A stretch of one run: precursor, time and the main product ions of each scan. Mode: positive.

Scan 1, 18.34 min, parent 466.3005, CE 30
(54.3117 860)
(84.1338 759)
(88.1122 999)
(93.5557 806)
(103.1657 802)
(245.1737 866)

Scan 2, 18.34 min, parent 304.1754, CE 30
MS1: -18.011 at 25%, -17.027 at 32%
(53.7580 982)
(71.9063 999)
(156.4181 959)

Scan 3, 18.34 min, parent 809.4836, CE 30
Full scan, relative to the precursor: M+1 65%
(88.1119 931)
(448.2301 297)
(453.1358 358)
(454.1406 387)
(455.1377 510)
(509.2008 399)
(510.2038 940)
(511.2028 922)
(566.2651 294)
(567.2684 260)
(622.3287 597)
(623.3320 499)
(646.7864 315)
(755.4208 999)

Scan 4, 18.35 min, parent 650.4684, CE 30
(236.9103 107)
(252.3098 113)
(266.2469 225)
(650.4640 999)

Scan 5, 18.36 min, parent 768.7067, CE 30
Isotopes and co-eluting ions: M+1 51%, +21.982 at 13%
(120.0127 663)
(154.8694 846)
(158.4959 674)
(184.0740 999)

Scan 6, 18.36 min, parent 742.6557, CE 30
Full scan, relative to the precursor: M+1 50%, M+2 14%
(83.0487 522)
(88.1118 531)
(94.9072 478)
(113.0598 999)
(633.1212 457)

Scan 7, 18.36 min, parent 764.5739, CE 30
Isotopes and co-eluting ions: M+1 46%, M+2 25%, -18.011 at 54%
(102.1275 999)
(109.0188 46)
(298.2167 69)
(386.0260 56)
(728.2266 62)

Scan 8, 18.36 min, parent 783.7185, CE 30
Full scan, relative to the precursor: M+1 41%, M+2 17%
(184.0753 930)
(592.5343 883)
(611.8516 826)
(741.0336 999)

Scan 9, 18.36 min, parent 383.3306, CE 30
(88.1118 255)
(138.9156 153)
(268.9914 159)
(383.3310 999)

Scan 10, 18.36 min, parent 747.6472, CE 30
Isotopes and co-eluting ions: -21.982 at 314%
(89.0596 195)
(110.2324 116)
(200.4312 116)
(234.6839 129)
(663.3508 178)
(747.6514 999)

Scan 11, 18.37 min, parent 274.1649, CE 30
(53.8012 714)
(55.6327 773)
(70.4431 779)
(73.3136 718)
(104.7458 983)
(161.4562 797)
(170.7867 868)
(182.2399 921)
(193.1240 999)

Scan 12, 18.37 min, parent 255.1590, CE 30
(55.1628 817)
(55.2813 999)
(56.2485 800)
(65.8145 762)
(67.7116 840)
(76.7087 750)
(77.6159 773)
(149.7091 820)
(165.7258 811)
(208.6228 846)

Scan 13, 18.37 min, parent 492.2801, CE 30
(59.0603 139)
(88.1118 158)
(92.1096 61)
(102.1274 999)

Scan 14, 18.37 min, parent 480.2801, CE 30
(68.9795 130)
(88.1119 999)
(89.1155 181)
(189.2111 124)

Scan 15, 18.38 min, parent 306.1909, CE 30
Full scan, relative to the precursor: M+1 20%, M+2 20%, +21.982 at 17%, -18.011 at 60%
(93.9807 735)
(102.0284 784)
(113.0596 999)
(185.8076 719)

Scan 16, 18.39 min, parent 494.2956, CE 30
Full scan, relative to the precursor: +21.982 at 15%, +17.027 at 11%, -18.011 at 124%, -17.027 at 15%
(88.1120 999)
(102.1279 989)
(197.7634 799)
(255.0237 744)

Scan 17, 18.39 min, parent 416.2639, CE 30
(85.0594 151)
(88.1120 999)
(119.0858 228)
(165.4420 157)
(250.6504 135)

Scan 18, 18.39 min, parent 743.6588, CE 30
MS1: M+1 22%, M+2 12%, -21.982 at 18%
(96.8203 756)
(99.8552 806)
(124.6887 784)
(144.6707 814)
(191.8995 999)
(350.5784 850)

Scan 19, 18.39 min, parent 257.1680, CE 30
(57.9009 139)
(175.0911 156)
(257.1681 999)

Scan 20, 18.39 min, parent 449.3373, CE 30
(57.4214 130)
(59.0603 999)
(88.1121 428)
(101.5634 148)

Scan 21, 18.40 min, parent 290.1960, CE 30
(68.0589 503)
(127.0753 516)
(136.1381 458)
(141.0310 525)
(169.0861 999)
(187.2265 429)
(187.9760 439)

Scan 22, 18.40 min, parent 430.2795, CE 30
(88.1119 999)
(91.8713 220)
(247.0640 213)
(251.8698 268)
(293.0550 233)
(302.0639 240)
(370.1572 239)

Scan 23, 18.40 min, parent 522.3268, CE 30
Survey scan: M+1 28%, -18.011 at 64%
(88.1120 999)
(91.0384 264)
(251.7446 290)
(292.0222 297)
(507.3031 340)

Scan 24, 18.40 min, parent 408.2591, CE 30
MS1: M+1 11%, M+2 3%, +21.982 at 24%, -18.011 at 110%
(97.0653 811)
(112.1003 681)
(126.0024 577)
(195.1240 999)

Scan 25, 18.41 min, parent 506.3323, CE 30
(59.0604 222)
(82.9933 133)
(88.1058 220)
(88.1116 999)

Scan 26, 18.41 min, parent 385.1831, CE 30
(59.0605 397)
(74.0940 412)
(88.0709 468)
(88.1121 618)
(97.0646 851)
(102.1274 573)
(109.0647 999)

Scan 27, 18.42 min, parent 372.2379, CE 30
(59.0601 245)
(67.3241 218)
(70.2363 241)
(88.1120 999)
(105.5838 284)
(121.5774 205)
(128.7721 286)

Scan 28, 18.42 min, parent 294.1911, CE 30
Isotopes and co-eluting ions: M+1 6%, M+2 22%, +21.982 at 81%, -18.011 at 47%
(98.1982 848)
(108.1225 999)
(139.3872 979)
(235.6973 914)

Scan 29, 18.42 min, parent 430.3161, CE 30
(59.0603 400)
(88.1121 999)
(102.1276 442)
(252.8481 262)
(308.7883 300)
(350.8753 298)
(379.4270 368)

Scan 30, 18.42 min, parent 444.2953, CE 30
(64.6651 263)
(75.1750 281)
(88.1120 999)
(102.0743 273)
(102.1271 412)

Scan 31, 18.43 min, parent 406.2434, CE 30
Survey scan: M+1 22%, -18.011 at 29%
(65.0412 307)
(88.1121 999)
(95.0007 315)
(102.1277 362)
(103.9793 302)
(156.1733 320)

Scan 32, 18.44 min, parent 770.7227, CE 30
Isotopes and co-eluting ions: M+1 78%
(184.0738 999)
(579.4111 937)
(719.3226 939)

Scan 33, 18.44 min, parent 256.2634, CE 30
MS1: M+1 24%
(156.8438 105)
(194.0117 160)
(233.1259 90)
(256.2629 999)

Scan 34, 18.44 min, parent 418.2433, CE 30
(59.0605 267)
(68.9949 283)
(74.0966 349)
(88.1121 999)
(94.0520 292)
(102.1277 452)
(124.9847 268)
(130.1356 251)
(230.9074 301)
(262.7480 298)

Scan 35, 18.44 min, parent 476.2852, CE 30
(59.0602 549)
(88.1116 999)
(102.1272 587)
(300.1014 326)

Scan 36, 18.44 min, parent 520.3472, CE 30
(59.0602 432)
(88.1120 999)
(104.3520 275)

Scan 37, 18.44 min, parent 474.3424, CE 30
(59.0601 296)
(88.1114 999)
(93.9725 230)
(101.0949 231)
(102.1268 258)
(153.1613 215)
(261.8151 206)
(391.3123 245)

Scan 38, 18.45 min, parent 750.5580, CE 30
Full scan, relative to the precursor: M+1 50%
(88.1120 999)

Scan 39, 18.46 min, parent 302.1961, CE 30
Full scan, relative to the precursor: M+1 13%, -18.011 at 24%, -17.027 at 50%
(57.4067 999)
(74.0487 850)

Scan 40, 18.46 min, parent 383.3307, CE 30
(88.1121 228)
(148.0000 155)
(265.3083 161)
(383.3310 999)

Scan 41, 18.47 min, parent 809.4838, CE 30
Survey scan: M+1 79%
(90.4572 307)
(91.4237 357)
(114.8064 280)
(134.6704 279)
(184.0733 517)
(268.1718 326)
(809.4915 999)

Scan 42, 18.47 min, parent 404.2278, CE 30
(64.7881 156)
(74.3022 193)
(88.1120 999)
(110.6591 154)
(136.9824 165)

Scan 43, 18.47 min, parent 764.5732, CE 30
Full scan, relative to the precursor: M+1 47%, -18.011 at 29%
(82.4843 52)
(102.1275 999)
(112.5341 45)
(124.3683 47)
(171.3665 49)

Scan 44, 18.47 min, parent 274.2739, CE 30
(113.0602 201)
(221.1188 293)
(239.1258 209)
(274.2749 999)

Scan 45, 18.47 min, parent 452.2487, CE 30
(81.9523 425)
(88.1120 999)
(89.0596 875)
(133.0858 914)
(239.1498 836)
(318.8120 467)

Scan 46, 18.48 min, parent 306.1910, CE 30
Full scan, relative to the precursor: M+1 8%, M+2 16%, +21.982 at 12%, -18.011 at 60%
(58.0720 819)
(60.3106 856)
(65.8009 799)
(76.8017 999)
(103.8368 964)
(111.3233 958)
(139.2978 924)
(144.0480 816)

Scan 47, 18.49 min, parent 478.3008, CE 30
(59.0605 40)
(88.1119 999)
(102.1271 27)

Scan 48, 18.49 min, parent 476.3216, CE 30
(59.0602 386)
(88.1121 999)
(102.1272 335)
(213.8334 261)
(281.0548 257)
(308.3467 276)

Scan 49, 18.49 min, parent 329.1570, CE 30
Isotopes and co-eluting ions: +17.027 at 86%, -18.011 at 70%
(88.0765 610)
(99.9569 753)
(100.0702 624)
(172.1469 663)
(218.0839 716)
(239.1757 586)
(329.1601 999)

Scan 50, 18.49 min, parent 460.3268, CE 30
(59.0607 364)
(88.1121 914)
(102.1278 511)
(119.0855 999)
(159.0654 968)
(383.3171 779)
(438.3871 286)

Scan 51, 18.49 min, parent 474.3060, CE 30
(53.3919 173)
(59.0604 211)
(62.2469 153)
(78.3308 176)
(88.1119 999)
(102.1274 185)
(130.5101 175)
(132.4245 187)

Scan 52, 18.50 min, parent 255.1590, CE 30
(87.0955 867)
(105.4482 862)
(111.0438 999)
(119.6906 870)
(166.2061 794)
(250.6989 839)

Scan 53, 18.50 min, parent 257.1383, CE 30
(105.0968 899)
(236.2978 999)

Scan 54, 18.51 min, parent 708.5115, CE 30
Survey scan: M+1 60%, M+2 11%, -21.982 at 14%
(96.9728 119)
(132.9461 111)
(238.2160 131)
(379.3387 116)
(439.2044 163)
(495.2671 999)
(551.3299 782)
(607.3897 690)
(663.4576 333)

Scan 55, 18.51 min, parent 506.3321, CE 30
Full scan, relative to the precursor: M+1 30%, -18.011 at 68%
(85.0105 186)
(88.1118 999)
(102.1279 276)
(128.8287 187)

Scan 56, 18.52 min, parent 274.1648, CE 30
(88.0786 500)
(99.0946 553)
(239.1281 999)

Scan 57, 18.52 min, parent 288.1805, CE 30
(88.0757 453)
(106.0860 999)
(227.2007 268)

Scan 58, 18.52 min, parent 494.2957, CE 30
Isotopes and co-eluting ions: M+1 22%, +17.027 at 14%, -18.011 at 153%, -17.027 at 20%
(59.0602 411)
(102.1273 999)
(103.1311 409)
(154.9466 412)

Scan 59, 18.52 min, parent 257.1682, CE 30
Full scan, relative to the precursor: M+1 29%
(67.8559 174)
(91.7940 159)
(110.7355 193)
(179.2635 155)
(203.6055 151)
(209.1195 205)
(257.1671 999)

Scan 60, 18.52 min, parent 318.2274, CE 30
(60.4186 931)
(64.4783 999)
(74.2992 781)
(77.7952 823)
(83.8453 899)
(90.7320 842)
(110.7530 837)
(113.0594 987)

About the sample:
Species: Caenorhabditis elegans
Acquired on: Thermo Orbitrap ID-X Tribrid
Study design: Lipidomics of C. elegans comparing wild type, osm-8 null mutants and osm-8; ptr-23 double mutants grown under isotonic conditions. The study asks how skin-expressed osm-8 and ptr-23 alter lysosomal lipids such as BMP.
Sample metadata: method: positive mode lipidomics, C18; material: whole worms (day 1 adults); time: day 1 adult; medium: NGM plates with OP50, 51 mM NaCl; genotype: osm-8(dr170) mutant
Study: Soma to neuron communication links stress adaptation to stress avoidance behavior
